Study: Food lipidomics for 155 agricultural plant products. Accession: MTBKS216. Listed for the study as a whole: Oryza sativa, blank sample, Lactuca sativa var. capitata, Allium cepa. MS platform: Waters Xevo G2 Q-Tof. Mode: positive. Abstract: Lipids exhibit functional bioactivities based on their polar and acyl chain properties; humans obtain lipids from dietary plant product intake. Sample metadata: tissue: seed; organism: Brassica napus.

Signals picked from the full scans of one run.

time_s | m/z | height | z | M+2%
314 | 102.091 | 5.5e2 | - | -
314 | 155.106 | 4.0e2 | - | -
315 | 599.539 | 4.4e2 | - | -
315 | 796.556 | 3.2e2 | - | -
315 | 970.781 | 3.2e2 | - | -
316 | 814.616 | 1.3e3 | - | -
317 | 251.183 | 1.3e3 | - | -
317 | 226.180 | 5.4e2 | - | -
317 | 652.581 | 5.0e2 | - | -
317 | 866.652 | 4.0e2 | - | -
317 | 393.290 | 3.9e2 | - | -
319 | 576.507 | 1.7e3 | - | -
319 | 587.547 | 9.6e2 | - | -
319 | 708.584 | 4.8e2 | - | -
319 | 433.319 | 3.7e2 | - | -
320 | 651.566 | 1.8e3 | - | -
320 | 727.429 | 5.3e2 | - | -
320 | 542.516 | 4.8e2 | - | -
320 | 815.623 | 4.5e2 | - | -
321 | 625.544 | 1.4e3 | - | -
321 | 449.331 | 1.2e3 | - | -
321 | 692.578 | 5.6e2 | - | -
321 | 679.609 | 4.1e2 | - | -
321 | 562.515 | 4.0e2 | - | -
322 | 144.982 | 1.1e3 | - | -
322 | 653.583 | 9.8e2 | - | -
322 | 725.429 | 8.3e2 | - | -
322 | 598.540 | 7.0e2 | - | -
322 | 761.450 | 4.0e2 | - | -
323 | 624.533 | 6.2e2 | - | -
323 | 157.130 | 3.7e2 | - | -
323 | 816.640 | 1.8e3 | - | -
323 | 639.571 | 1.5e3 | - | -
323 | 193.142 | 1.1e3 | - | -
323 | 706.594 | 8.9e2 | 1 | -
323 | 893.540 | 7.6e2 | - | -
323 | 680.631 | 6.1e2 | - | -
323 | 171.133 | 5.5e2 | - | -
323 | 441.289 | 5.2e2 | - | -
323 | 814.637 | 3.6e2 | - | -
324 | 643.515 | 1.2e3 | - | -
324 | 817.654 | 6.8e2 | - | -
324 | 753.628 | 4.6e2 | - | -
324 | 384.343 | 4.1e2 | - | -
324 | 237.168 | 3.4e2 | - | -
324 | 229.195 | 3.3e2 | - | -
325 | 707.587 | 5.6e2 | - | -
325 | 663.443 | 4.8e2 | - | -
325 | 865.651 | 3.6e2 | - | -
326 | 427.377 | 1.8e3 | - | -
326 | 428.370 | 1.2e3 | - | -
326 | 846.655 | 6.0e2 | - | -
326 | 146.978 | 5.6e2 | - | -
326 | 111.093 | 4.2e2 | - | -
327 | 545.504 | 8.9e2 | - | -
327 | 199.169 | 4.6e2 | - | -
327 | 182.193 | 3.6e2 | - | -
328 | 669.412 | 1.0e3 | - | -
328 | 870.696 | 7.1e2 | - | -
328 | 103.111 | 6.7e2 | - | -
328 | 670.426 | 6.6e2 | - | -
328 | 400.347 | 6.5e2 | - | -
328 | 784.582 | 6.2e2 | - | -
328 | 866.682 | 4.9e2 | 1 | -
328 | 405.261 | 3.4e2 | - | -
329 | 924.723 | 8.8e2 | - | -
329 | 866.667 | 7.9e2 | 1 | -
329 | 665.588 | 7.7e2 | - | -
329 | 690.594 | 3.4e2 | - | -
329 | 683.494 | 1.5e3 | 1 | -
329 | 924.703 | 5.1e2 | - | -
329 | 229.200 | 4.2e2 | - | -
330 | 898.696 | 7.3e2 | - | -
330 | 444.402 | 5.9e2 | - | -
330 | 586.520 | 5.4e2 | - | -
330 | 187.127 | 3.6e2 | - | -
330 | 924.738 | 1.6e3 | - | -
330 | 684.506 | 6.1e2 | - | -
330 | 405.301 | 5.2e2 | - | -
330 | 736.600 | 3.9e2 | - | -
331 | 676.579 | 1.0e3 | - | -
331 | 645.545 | 8.9e2 | - | -
331 | 164.958 | 8.8e2 | - | -
331 | 401.217 | 5.6e2 | - | -
331 | 702.568 | 4.9e2 | - | -
331 | 413.268 | 3.6e2 | - | -
331 | 588.549 | 3.2e2 | - | -
332 | 668.534 | 1.4e3 | - | -
332 | 530.512 | 7.3e2 | - | -
332 | 627.521 | 7.2e2 | - | -
332 | 685.502 | 6.4e2 | - | -
332 | 840.640 | 3.4e2 | - | -
332 | 822.581 | 6.6e2 | - | -
332 | 946.761 | 3.7e2 | - | -
333 | 665.582 | 9.5e2 | - | -
333 | 704.597 | 7.8e2 | - | -
333 | 199.164 | 6.1e2 | - | -
333 | 646.550 | 5.9e2 | - | -
333 | 669.524 | 5.7e2 | - | -
333 | 393.291 | 5.3e2 | - | -
334 | 171.151 | 1.5e3 | - | -
334 | 586.542 | 1.1e3 | - | -
334 | 279.162 | 1.1e3 | - | -
334 | 902.730 | 1.0e3 | - | -
334 | 195.125 | 6.9e2 | - | -
334 | 687.208 | 6.7e2 | - | -
334 | 103.115 | 6.0e2 | - | -
334 | 207.162 | 4.7e2 | - | -
335 | 371.316 | 1.0e3 | - | -
335 | 686.210 | 8.7e2 | - | -
335 | 786.600 | 6.3e2 | - | -
335 | 743.633 | 3.5e2 | - | -
335 | 413.274 | 3.3e2 | - | -
336 | 689.598 | 1.2e3 | - | -
336 | 928.751 | 1.0e3 | - | -
336 | 626.572 | 9.0e2 | - | -
336 | 869.678 | 8.9e2 | - | -
336 | 433.330 | 6.2e2 | - | -
336 | 557.527 | 3.3e2 | - | -
336 | 101.059 | 3.3e2 | - | -
336 | 146.983 | 5.3e2 | - | -
337 | 167.033 | 9.9e2 | - | -
337 | 633.482 | 8.5e2 | - | -
337 | 441.368 | 4.8e2 | - | -
337 | 628.535 | 4.6e2 | - | -
337 | 596.527 | 3.9e2 | - | -
337 | 999.804 | 3.7e2 | - | -
337 | 873.530 | 3.4e2 | - | -
337 | 748.631 | 3.3e2 | - | -
338 | 198.156 | 6.4e2 | - | -
338 | 767.635 | 6.4e2 | 1 | -
338 | 698.614 | 6.2e2 | - | -
338 | 747.601 | 5.1e2 | - | -
339 | 784.644 | 1.9e3 | - | -
339 | 669.606 | 1.8e3 | - | -
339 | 784.676 | 1.7e3 | - | -
339 | 728.621 | 9.6e2 | - | -
339 | 633.490 | 7.6e2 | - | -
339 | 727.633 | 7.6e2 | 1 | -
339 | 650.570 | 7.6e2 | - | -
339 | 748.600 | 7.3e2 | - | -
339 | 868.696 | 6.3e2 | - | -
339 | 708.632 | 4.5e2 | - | -
339 | 786.679 | 3.7e2 | - | -
339 | 164.958 | 3.5e2 | - | -
339 | 614.561 | 1.6e3 | - | -
339 | 653.571 | 1.4e3 | - | -
339 | 749.616 | 9.5e2 | 1 | -
339 | 748.613 | 8.3e2 | - | -
339 | 766.628 | 7.6e2 | - | -
339 | 926.727 | 5.1e2 | - | -
339 | 999.786 | 4.6e2 | - | -
340 | 900.726 | 1.5e3 | - | -
340 | 339.289 | 1.3e3 | - | -
340 | 670.601 | 7.7e2 | - | -
340 | 756.646 | 5.6e2 | - | -
340 | 623.541 | 5.0e2 | - | -
340 | 798.667 | 4.7e2 | - | -
340 | 710.581 | 3.7e2 | - | -
341 | 660.482 | 8.6e2 | - | -
341 | 418.235 | 5.6e2 | - | -
341 | 627.575 | 5.0e2 | - | -
341 | 207.158 | 4.6e2 | - | -
341 | 194.117 | 4.5e2 | - | -
341 | 166.954 | 4.2e2 | - | -
341 | 712.640 | 3.4e2 | - | -
342 | 114.093 | 6.1e2 | - | -
342 | 786.582 | 4.3e2 | - | -
342 | 658.511 | 3.2e2 | - | -
342 | 151.097 | 1.0e3 | - | -
342 | 756.627 | 5.4e2 | - | -
342 | 400.345 | 5.2e2 | - | -
342 | 783.642 | 4.3e2 | - | -
342 | 904.738 | 4.1e2 | - | -
343 | 600.555 | 3.5e2 | - | -
343 | 605.549 | 1.4e3 | - | -
343 | 622.545 | 1.4e3 | - | -
343 | 754.652 | 9.6e2 | 1 | -
343 | 102.092 | 5.8e2 | - | -
343 | 661.482 | 4.3e2 | - | -
343 | 163.133 | 3.4e2 | - | -
344 | 627.548 | 1.7e3 | - | -
344 | 680.600 | 1.5e3 | - | -
344 | 641.567 | 9.1e2 | - | -
344 | 418.243 | 8.7e2 | - | -
344 | 901.747 | 7.2e2 | - | -
344 | 293.175 | 7.1e2 | - | -
344 | 712.589 | 5.6e2 | - | -
345 | 399.342 | 1.3e3 | - | -
345 | 901.705 | 8.3e2 | - | -
345 | 719.582 | 5.5e2 | - | -
346 | 1000.806 | 8.2e2 | - | -
346 | 754.641 | 6.6e2 | - | -
347 | 157.131 | 6.2e2 | - | -
347 | 244.188 | 6.1e2 | - | -
347 | 755.449 | 4.2e2 | - | -
348 | 927.734 | 1.8e3 | - | -
348 | 926.742 | 1.5e3 | 1 | -
348 | 591.557 | 6.3e2 | - | -
348 | 199.175 | 4.5e2 | - | -
348 | 477.374 | 4.1e2 | - | -
349 | 427.373 | 1.7e3 | - | -
349 | 926.727 | 1.6e3 | - | -
349 | 428.380 | 9.9e2 | - | -
349 | 127.111 | 4.2e2 | - | -
350 | 279.158 | 1.0e3 | - | -
350 | 590.541 | 1.0e3 | - | -
350 | 840.641 | 6.8e2 | - | -
350 | 679.627 | 6.5e2 | - | -
350 | 444.408 | 5.1e2 | - | -
350 | 954.778 | 4.5e2 | - | -
350 | 164.961 | 4.2e2 | - | -
351 | 631.552 | 6.9e2 | - | -
351 | 734.624 | 6.5e2 | - | -
351 | 167.035 | 5.9e2 | - | -
351 | 842.670 | 5.0e2 | - | -
351 | 416.366 | 4.7e2 | - | -
351 | 681.623 | 4.4e2 | - | -
351 | 647.559 | 1.4e3 | - | -
351 | 902.742 | 1.4e3 | - | -
351 | 146.978 | 7.0e2 | - | -
351 | 421.321 | 4.9e2 | - | -
351 | 293.192 | 4.3e2 | - | -
351 | 954.764 | 4.0e2 | - | -
351 | 198.160 | 3.5e2 | - | -
352 | 854.682 | 1.6e3 | 1 | 34
352 | 706.626 | 1.4e3 | - | -
352 | 671.557 | 1.3e3 | - | -
353 | 653.570 | 1.3e3 | - | -
353 | 400.350 | 5.0e2 | - | -
353 | 144.983 | 1.3e3 | - | -
353 | 654.568 | 8.7e2 | - | -
353 | 195.121 | 6.9e2 | - | -
353 | 688.634 | 4.6e2 | - | -
353 | 207.158 | 3.9e2 | - | -
353 | 139.047 | 3.8e2 | - | -
354 | 734.610 | 5.4e2 | - | -
354 | 267.149 | 4.5e2 | - | -
354 | 652.606 | 4.0e2 | - | -
354 | 721.606 | 3.7e2 | - | -
354 | 433.336 | 3.5e2 | - | -
354 | 844.696 | 3.4e2 | - | -
354 | 226.185 | 3.3e2 | - | -
354 | 449.337 | 8.0e2 | - | -
355 | 228.194 | 1.6e3 | - | -
355 | 928.749 | 1.5e3 | - | -
355 | 870.697 | 7.0e2 | - | -
355 | 338.345 | 4.7e2 | - | -
355 | 157.136 | 3.2e2 | - | -
355 | 149.024 | 1.5e3 | - | -
355 | 928.763 | 1.4e3 | - | -
355 | 146.977 | 5.4e2 | - | -
355 | 413.265 | 4.5e2 | - | -
356 | 720.606 | 7.9e2 | - | -
356 | 338.330 | 4.2e2 | - | -
356 | 871.681 | 3.8e2 | - | -
357 | 399.331 | 6.6e2 | - | -
357 | 478.365 | 5.2e2 | - | -
357 | 444.404 | 5.0e2 | - | -
357 | 384.347 | 4.6e2 | - | -
357 | 902.726 | 8.6e2 | - | -
357 | 679.571 | 5.5e2 | - | -
357 | 691.493 | 4.6e2 | - | -
357 | 187.126 | 4.1e2 | - | -
357 | 139.040 | 3.3e2 | - | -
358 | 872.710 | 6.3e2 | - | -
358 | 199.171 | 6.0e2 | - | -
358 | 293.196 | 5.2e2 | - | -
358 | 418.237 | 3.7e2 | - | -
358 | 693.606 | 1.7e3 | - | -
358 | 746.636 | 5.9e2 | - | -
358 | 761.641 | 3.9e2 | - | -
359 | 167.037 | 6.9e2 | - | -
359 | 450.341 | 5.0e2 | - | -
359 | 764.631 | 4.3e2 | - | -
359 | 642.582 | 1.4e3 | - | -
359 | 704.623 | 1.4e3 | - | -
359 | 413.258 | 6.9e2 | - | -
359 | 338.338 | 5.6e2 | - | -
359 | 976.805 | 3.5e2 | - | -
359 | 765.644 | 3.4e2 | - | -
360 | 171.149 | 1.9e3 | - | -
360 | 251.186 | 1.7e3 | - | -
360 | 903.734 | 1.3e3 | - | -
360 | 309.227 | 9.5e2 | - | -
360 | 779.468 | 9.0e2 | - | -
360 | 407.364 | 6.2e2 | - | -
360 | 205.086 | 6.0e2 | - | -
360 | 778.654 | 4.3e2 | - | -
361 | 1001.772 | 5.9e2 | - | -
361 | 146.982 | 5.7e2 | - | -
361 | 878.727 | 5.0e2 | - | -
361 | 957.777 | 3.8e2 | - | -
361 | 906.765 | 3.3e2 | - | -
361 | 642.576 | 1.7e3 | 1 | -
361 | 607.535 | 1.3e3 | - | -
361 | 103.113 | 1.2e3 | - | -
361 | 279.160 | 1.2e3 | - | -
361 | 477.363 | 6.7e2 | - | -
361 | 626.556 | 6.3e2 | - | -
361 | 151.093 | 5.5e2 | - | -
361 | 167.033 | 5.2e2 | - | -
362 | 679.578 | 1.5e3 | - | -
362 | 425.372 | 8.9e2 | - | -
362 | 806.712 | 6.2e2 | - | -
362 | 957.805 | 5.9e2 | 1 | -
362 | 114.090 | 5.1e2 | - | -
362 | 428.383 | 4.4e2 | - | -
363 | 712.528 | 1.5e3 | - | -
363 | 816.670 | 1.1e3 | 1 | -
363 | 718.634 | 7.9e2 | 1 | -
363 | 870.689 | 6.7e2 | - | -
363 | 820.697 | 3.7e2 | - | -
363 | 816.658 | 1.6e3 | 1 | -
363 | 760.641 | 1.0e3 | - | -
363 | 806.683 | 7.6e2 | - | -
363 | 207.159 | 5.9e2 | - | -
363 | 931.771 | 5.2e2 | - | -
363 | 102.094 | 3.7e2 | - | -
364 | 418.245 | 8.7e2 | - | -
364 | 652.577 | 4.0e2 | - | -
364 | 932.786 | 3.4e2 | - | -
364 | 1000.807 | 5.9e2 | - | -
364 | 237.170 | 4.3e2 | - | -
364 | 195.128 | 4.2e2 | - | -
365 | 228.197 | 1.4e3 | - | -
365 | 151.096 | 9.2e2 | - | -
365 | 171.133 | 8.3e2 | - | -
365 | 444.399 | 6.8e2 | - | -
365 | 908.746 | 6.7e2 | - | -
365 | 706.618 | 5.9e2 | - | -
365 | 416.367 | 4.3e2 | - | -
365 | 830.683 | 3.8e2 | - | -
365 | 684.644 | 1.2e3 | - | -
365 | 645.541 | 1.0e3 | - | -
365 | 721.604 | 7.0e2 | - | -
365 | 111.091 | 5.1e2 | - | -
365 | 293.179 | 4.3e2 | - | -
365 | 682.578 | 3.5e2 | - | -
365 | 678.585 | 3.4e2 | - | -
366 | 759.223 | 1.8e3 | - | -
366 | 760.218 | 1.7e3 | 1 | 26
366 | 758.195 | 1.2e3 | - | -
366 | 758.228 | 1.1e3 | - | -
366 | 766.643 | 1.1e3 | - | -
366 | 909.721 | 9.5e2 | - | -
366 | 1002.832 | 7.0e2 | - | -
366 | 1001.798 | 6.4e2 | - | -
366 | 908.710 | 5.6e2 | - | -
366 | 384.353 | 4.7e2 | - | -
366 | 605.551 | 4.4e2 | - | -
366 | 856.689 | 4.3e2 | - | -
367 | 710.607 | 8.6e2 | - | -
367 | 740.627 | 7.8e2 | - | -
367 | 928.776 | 7.4e2 | - | -
367 | 166.958 | 6.9e2 | - | -
367 | 449.326 | 5.4e2 | - | -
367 | 738.619 | 3.6e2 | - | -
367 | 309.236 | 3.6e2 | - | -
367 | 843.686 | 3.4e2 | - | -
367 | 371.316 | 9.8e2 | - | -
367 | 908.725 | 8.8e2 | - | -
367 | 151.101 | 6.0e2 | - | -
367 | 761.205 | 4.8e2 | - | -
367 | 433.335 | 4.2e2 | - | -
367 | 400.344 | 3.8e2 | - | -
368 | 687.528 | 1.8e3 | - | -
368 | 399.347 | 1.8e3 | - | -
368 | 228.194 | 1.3e3 | - | -
368 | 695.628 | 5.4e2 | - | -
368 | 338.343 | 5.3e2 | - | -
368 | 830.668 | 3.8e2 | - | -
368 | 427.381 | 1.4e3 | - | -
368 | 149.020 | 1.1e3 | - | -
368 | 428.377 | 8.5e2 | - | -
368 | 857.707 | 6.3e2 | - | -
369 | 707.629 | 1.9e3 | - | -
369 | 193.145 | 8.5e2 | - | -
369 | 393.285 | 5.8e2 | - | -
369 | 107.071 | 3.8e2 | - | -
369 | 708.604 | 3.6e2 | - | -
369 | 605.556 | 1.4e3 | 1 | -
369 | 697.613 | 1.1e3 | - | -
369 | 682.626 | 4.7e2 | - | -
369 | 237.164 | 4.0e2 | - | -
369 | 926.745 | 3.9e2 | - | -
369 | 568.512 | 3.9e2 | - | -
369 | 293.182 | 3.5e2 | - | -
369 | 955.784 | 3.5e2 | - | -
370 | 279.159 | 1.0e3 | - | -
370 | 696.650 | 8.8e2 | - | -
370 | 195.122 | 6.6e2 | - | -
370 | 861.652 | 5.4e2 | - | -
370 | 193.155 | 4.7e2 | - | -
370 | 421.324 | 4.4e2 | - | -
370 | 293.196 | 3.8e2 | - | -
371 | 810.670 | 1.3e3 | - | -
371 | 198.157 | 5.0e2 | - | -
371 | 117.088 | 4.4e2 | - | -
371 | 856.702 | 1.7e3 | 1 | 46
